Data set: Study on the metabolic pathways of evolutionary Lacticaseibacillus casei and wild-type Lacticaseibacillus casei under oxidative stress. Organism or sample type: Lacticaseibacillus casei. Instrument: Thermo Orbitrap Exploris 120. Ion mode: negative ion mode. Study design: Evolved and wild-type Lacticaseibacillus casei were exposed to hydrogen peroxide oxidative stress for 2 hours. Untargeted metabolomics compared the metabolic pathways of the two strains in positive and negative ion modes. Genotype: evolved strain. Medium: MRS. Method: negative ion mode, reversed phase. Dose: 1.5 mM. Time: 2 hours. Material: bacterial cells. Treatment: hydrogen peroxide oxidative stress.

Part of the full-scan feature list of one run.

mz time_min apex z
338.088 3.64 1.5e6 1
317.172 3.64 1.1e6 -
227.104 3.64 9.7e5 -
257.151 3.64 6.4e5 -
527.226 3.64 5.4e5 1
779.394 3.64 4.3e5 1
601.300 3.64 1.6e6 1
615.315 3.64 9.7e5 1
559.298 3.64 7.0e5 1
556.263 3.64 4.6e5 -
625.322 3.65 1.7e6 1
618.279 3.65 9.9e5 1
244.083 3.65 8.7e5 -
566.751 3.65 7.6e5 2
471.283 3.65 6.6e5 1
130.087 3.65 6.3e5 -
883.448 3.65 5.5e5 2
526.325 3.65 5.1e5 -
635.353 3.65 4.8e5 -
411.225 3.65 4.3e5 -
522.330 3.65 4.2e5 -
656.298 3.65 2.7e6 2
207.078 3.65 1.3e6 -
755.397 3.65 8.5e5 1
519.211 3.65 8.1e5 1
406.199 3.65 5.6e5 -
348.193 3.65 5.3e5 -
641.297 3.65 5.1e5 -
435.224 3.65 4.2e5 -
334.177 3.66 2.5e6 1
174.077 3.66 2.1e6 1
957.513 3.66 1.7e6 1
551.284 3.66 1.5e6 1
164.072 3.66 8.6e5 -
828.400 3.66 7.7e5 1
629.331 3.66 6.5e5 -
411.261 3.66 5.8e5 1
597.290 3.66 5.3e5 -
188.093 3.66 4.2e5 -
709.343 3.66 2.8e6 1
657.327 3.66 1.9e6 1
212.093 3.66 1.6e6 1
202.109 3.66 1.6e6 1
397.246 3.66 1.4e6 -
535.110 3.66 4.7e5 -
225.113 3.67 1.5e6 1
311.081 3.67 1.3e6 1
551.215 3.67 1.1e6 1
196.062 3.67 5.4e5 -
616.245 3.67 3.3e6 1
390.167 3.67 1.1e6 1
192.067 3.67 8.1e5 -
723.333 3.67 4.7e5 1
648.302 3.67 4.2e5 2
392.183 3.68 2.3e6 1
900.448 3.68 2.2e6 1
679.376 3.68 8.1e5 1
718.368 3.68 5.1e5 -
487.306 3.68 3.6e6 1
669.348 3.68 1.9e6 1
530.239 3.68 1.4e6 1
497.335 3.68 1.2e6 1
364.188 3.68 8.6e5 -
455.215 3.68 1.7e6 1
129.019 3.68 1.2e6 -
117.019 3.68 1.2e6 -
222.077 3.68 9.7e5 -
753.369 3.69 2.9e6 1
849.471 3.69 1.3e6 1
85.066 3.69 9.4e5 -
199.059 3.69 8.4e5 -
266.115 3.69 8.1e5 -
378.203 3.69 6.2e5 1
918.447 3.69 1.3e6 1
431.230 3.69 9.0e5 1
439.293 3.69 7.2e5 -
130.087 3.70 1.3e6 -
437.277 3.70 7.9e5 1
441.236 3.70 5.3e5 1
374.208 3.70 2.0e6 1
255.135 3.70 9.7e5 1
652.332 3.70 6.5e5 1
524.273 3.70 4.9e5 -
178.051 3.70 4.3e5 -
723.403 3.71 1.6e6 1
397.209 3.71 9.4e5 -
287.125 3.71 6.5e5 -
539.264 3.71 6.3e5 -
893.498 3.71 6.1e5 -
75.009 3.71 3.6e6 -
797.395 3.71 2.1e6 1
637.227 3.71 1.1e6 1
927.502 3.71 5.3e5 1
496.314 3.71 4.2e5 -
121.030 3.72 3.4e6 1
376.224 3.72 9.8e5 1
189.077 3.72 9.2e5 -
356.255 3.72 8.9e5 1
298.130 3.72 6.8e5 -
392.232 3.72 5.7e5 -
84.044 3.72 5.7e5 -
477.235 3.72 4.6e5 -
976.549 3.72 4.4e5 1
258.110 3.72 4.4e5 -
372.156 3.72 3.1e6 1
195.078 3.72 8.8e5 -
971.529 3.72 7.3e5 1
565.299 3.72 5.6e5 -
483.246 3.72 5.3e5 -
685.319 3.73 2.3e6 2
488.263 3.73 1.1e6 -
390.167 3.73 1.1e6 1
130.051 3.73 7.3e5 -
243.099 3.73 6.7e5 -
566.283 3.73 3.4e6 1
455.251 3.73 1.8e6 1
84.044 3.73 1.1e6 -
792.371 3.73 8.6e5 1
491.229 3.73 7.0e5 1
206.082 3.73 5.5e5 -
84.156 3.73 4.6e5 -
767.429 3.74 2.3e6 1
841.422 3.74 1.4e6 1
641.292 3.74 1.3e6 2
575.271 3.74 1.3e6 2
585.305 3.74 1.2e6 1
112.986 3.74 1.1e6 -
443.194 3.74 6.1e5 1
812.442 3.74 3.1e6 1
625.336 3.74 2.5e6 1
201.088 3.74 9.7e5 1
173.082 3.74 7.3e5 -
326.172 3.74 5.7e5 -
362.950 3.74 5.6e5 -
685.367 3.74 4.5e5 1
314.172 3.75 1.3e6 1
257.114 3.75 1.0e6 1
243.171 3.75 8.7e5 1
350.149 3.75 6.3e5 -
364.947 3.75 4.7e5 -
443.158 3.75 4.7e5 -
690.336 3.75 1.6e6 1
733.388 3.75 5.0e5 -
469.230 3.75 6.3e5 -
609.289 3.75 4.4e5 -
811.455 3.76 2.8e6 -
801.426 3.76 8.6e5 1
885.447 3.76 1.1e6 1
404.183 3.76 4.4e5 -
620.309 3.77 1.8e6 1
385.140 3.77 1.6e6 1
560.269 3.77 9.1e5 1
301.141 3.77 6.8e5 -
761.421 3.77 5.5e5 1
183.066 3.77 4.8e5 -
264.088 3.77 3.4e6 1
356.902 3.77 1.5e6 1
611.305 3.77 8.4e5 -
581.294 3.77 8.1e5 1
246.077 3.77 6.7e5 -
723.330 3.77 5.3e5 1
651.325 3.78 1.3e6 1
471.262 3.78 8.3e5 1
405.224 3.78 6.6e5 -
187.007 3.78 3.1e6 1
855.481 3.78 2.3e6 1
129.019 3.78 1.1e6 -
236.093 3.78 1.1e6 1
329.135 3.78 7.9e5 -
680.327 3.78 7.5e5 1
602.331 3.78 7.3e5 1
929.474 3.78 6.6e5 1
777.413 3.78 6.4e5 1
468.246 3.78 5.7e5 1
845.453 3.78 5.0e5 1
793.410 3.79 2.0e6 1
186.077 3.79 9.8e5 -
407.203 3.79 8.9e5 1
217.108 3.79 6.1e5 -
498.257 3.79 5.2e5 1
564.260 3.79 4.4e5 1
117.019 3.79 1.1e6 -
632.239 3.79 1.1e6 1
389.193 3.79 7.5e5 1
328.188 3.79 7.2e5 1
560.236 3.79 5.8e5 1
575.247 3.79 4.7e5 1
437.240 3.80 8.0e5 1
213.088 3.80 5.8e5 -
91.048 3.80 4.9e5 -
983.528 3.80 2.5e6 1
208.061 3.80 2.3e6 1
899.507 3.80 1.7e6 1
257.151 3.81 2.6e6 1
91.048 3.81 8.2e5 -
293.127 3.81 6.5e5 -
617.258 3.81 5.6e5 1
188.093 3.81 5.0e5 -
572.273 3.81 1.2e6 1
560.767 3.81 5.7e5 -
488.215 3.82 9.5e5 1
461.203 3.82 5.3e5 1
411.225 3.82 1.4e6 1
943.533 3.82 1.2e6 1
366.924 3.82 1.0e6 1
228.088 3.83 8.7e5 1
865.466 3.83 6.6e5 1
244.119 3.83 5.9e5 -
112.999 3.83 6.0e5 -
235.072 3.83 4.8e5 1
849.473 3.83 4.4e5 1
894.509 3.83 4.4e5 1
987.560 3.84 5.9e5 1
802.305 3.84 5.0e5 1
231.078 3.84 2.6e6 1
374.172 3.84 1.0e6 1
439.256 3.84 6.2e5 1
410.149 3.84 6.1e5 1
909.492 3.84 5.9e5 1
678.383 3.84 5.6e5 1
538.361 3.85 7.6e5 1
396.934 3.85 7.0e5 1
425.240 3.85 5.7e5 1
147.045 3.85 5.4e5 -
233.043 3.85 5.1e5 -
397.209 3.85 5.1e5 1
690.384 3.85 4.6e5 1
327.894 3.85 4.4e5 -
289.119 3.85 7.0e5 1
325.897 3.85 5.6e5 -
228.124 3.85 5.1e5 -
788.399 3.85 4.6e5 1
455.215 3.85 4.6e5 1
283.130 3.85 4.3e5 -
201.802 3.86 1.4e6 -
257.151 3.86 2.3e6 1
160.842 3.86 1.9e6 -
271.166 3.86 1.8e6 1
162.839 3.86 1.8e6 -
101.024 3.86 1.5e6 -
307.143 3.86 6.9e5 1
517.231 3.86 4.7e5 1
171.066 3.87 1.4e6 1
892.431 3.87 7.6e5 1
174.056 3.87 6.4e5 -
164.836 3.87 5.9e5 -
665.341 3.87 5.5e5 1
587.330 3.87 1.1e6 1
245.093 3.87 9.8e5 1
231.124 3.87 4.4e5 -
273.109 3.88 1.2e6 1
241.108 3.89 8.4e5 1
164.035 3.89 8.3e5 -
91.004 3.90 1.7e6 -
483.246 3.90 1.6e6 1
193.816 3.90 7.1e5 -
271.130 3.90 5.7e5 1
503.215 3.90 5.0e5 1
262.072 3.90 4.9e5 1
204.067 3.90 2.0e6 1
431.194 3.90 5.5e5 1
273.146 3.90 5.5e5 1
201.088 3.91 8.0e5 1
639.314 3.91 6.5e5 1
647.311 3.91 4.4e5 2
718.367 3.92 8.0e5 1
342.110 3.92 6.9e5 1
471.226 3.92 4.8e5 1
439.207 3.93 8.9e5 1
706.331 3.93 5.9e5 1
258.098 3.94 1.6e6 -
186.114 3.94 1.4e6 1
244.083 3.94 1.0e6 1
237.041 3.94 4.2e5 -
669.399 3.94 2.9e6 1
354.203 3.95 3.3e6 1
390.180 3.95 2.1e6 1
508.278 3.95 1.9e6 1
467.214 3.95 6.4e5 1
637.227 3.95 4.4e5 -
536.309 3.96 8.5e5 1
451.256 3.96 6.9e5 1
340.188 3.97 1.0e6 -
91.004 3.98 1.5e6 -
291.135 3.98 4.6e5 1
269.046 3.98 1.4e6 1
296.078 3.98 1.2e6 1
245.114 3.99 7.1e5 1
178.051 3.99 1.3e6 -
343.213 3.99 5.3e5 1
179.035 3.99 5.9e5 -
216.088 4.00 5.3e5 1
229.062 4.00 1.0e6 1
186.077 4.00 7.8e5 -
231.124 4.00 5.9e5 1
517.267 4.01 6.6e5 1
227.046 4.01 4.6e5 -
374.172 4.04 1.7e6 1
509.262 4.04 7.3e5 1
562.195 4.04 5.2e5 1
144.067 4.04 3.4e6 1
388.188 4.04 1.5e6 1
220.098 4.04 1.0e6 1
230.103 4.04 8.7e5 1
424.165 4.04 7.8e5 1
796.378 4.05 2.3e6 1
215.104 4.05 8.1e5 -
268.932 4.05 6.5e5 -
88.004 4.05 5.8e5 -
241.120 4.05 4.3e5 -
271.166 4.06 1.1e6 1
485.241 4.06 7.2e5 1
144.046 4.07 2.9e6 1
345.228 4.08 1.0e6 1
556.278 4.08 6.7e5 1
91.004 4.08 1.4e6 -
243.124 4.09 5.0e5 1
217.018 4.10 6.6e5 1
570.294 4.10 5.8e5 1
116.929 4.10 4.7e5 -
88.004 4.10 5.4e5 -
285.182 4.10 5.1e5 1
91.004 4.11 1.3e6 1
745.357 4.12 3.1e6 1
117.019 4.13 1.2e6 -
156.103 4.13 8.2e5 1
213.889 4.13 4.5e5 -
217.062 4.14 4.4e5 1
417.157 4.15 4.7e5 1
96.970 4.16 8.1e5 -
91.004 4.16 1.4e6 -
119.035 4.16 6.4e5 -
413.892 4.17 2.3e6 1
197.022 4.17 5.3e5 -
302.916 4.17 5.1e5 1
122.025 4.17 4.4e5 -
289.027 4.17 2.1e6 1
116.051 4.17 2.0e6 -
507.109 4.17 2.0e6 1
178.051 4.17 1.8e6 -
91.004 4.17 1.6e6 -
101.024 4.17 1.6e6 -
200.129 4.17 1.3e6 1
417.886 4.17 7.2e5 1
243.135 4.17 6.7e5 -
131.035 4.17 5.5e5 -
584.309 4.17 4.5e5 1
275.129 4.18 8.2e5 1
116.035 4.18 5.3e5 -
223.028 4.18 4.4e5 -
112.999 4.18 5.2e5 -
299.234 4.18 4.7e5 -
508.278 4.18 6.6e5 1
129.019 4.19 1.2e6 -
88.004 4.19 6.3e5 -
91.004 4.19 1.5e6 -
397.209 4.19 1.0e6 1
215.033 4.19 5.6e5 -
238.109 4.20 4.8e5 1
113.024 4.20 8.5e5 -
300.157 4.20 5.1e5 1
117.019 4.21 1.1e6 -
305.151 4.21 4.3e5 1
255.066 4.22 6.2e5 1
283.061 4.22 6.0e5 1
234.077 4.22 2.3e6 1
137.024 4.22 1.0e6 1
190.087 4.22 6.8e5 1
200.093 4.23 1.0e6 1
327.240 4.23 7.1e5 1
236.096 4.24 1.2e6 1
88.004 4.25 5.4e5 -
299.161 4.25 5.2e5 1
229.119 4.25 5.0e5 -
91.004 4.25 1.5e6 -
138.020 4.25 1.2e6 1
234.114 4.26 1.5e6 1
228.161 4.26 6.8e5 1
205.840 4.27 7.8e5 -
382.198 4.28 8.5e5 1
112.999 4.28 5.5e5 -
285.146 4.29 5.5e5 1
91.004 4.29 1.4e6 -
347.244 4.29 1.3e6 1
207.837 4.29 7.3e5 -
514.285 4.30 1.1e6 1
664.368 4.31 4.7e5 1
307.073 4.32 2.0e6 1
343.049 4.32 1.0e6 1
144.923 4.32 1.2e6 -
527.252 4.33 6.5e5 1
117.929 4.33 5.3e5 -
88.004 4.33 5.2e5 -
213.113 4.33 4.4e5 -
257.046 4.33 1.4e6 1
649.357 4.35 4.5e5 1
255.822 4.36 8.6e5 -
117.929 4.36 7.0e5 -
257.819 4.36 8.5e5 -
101.934 4.37 4.6e5 -
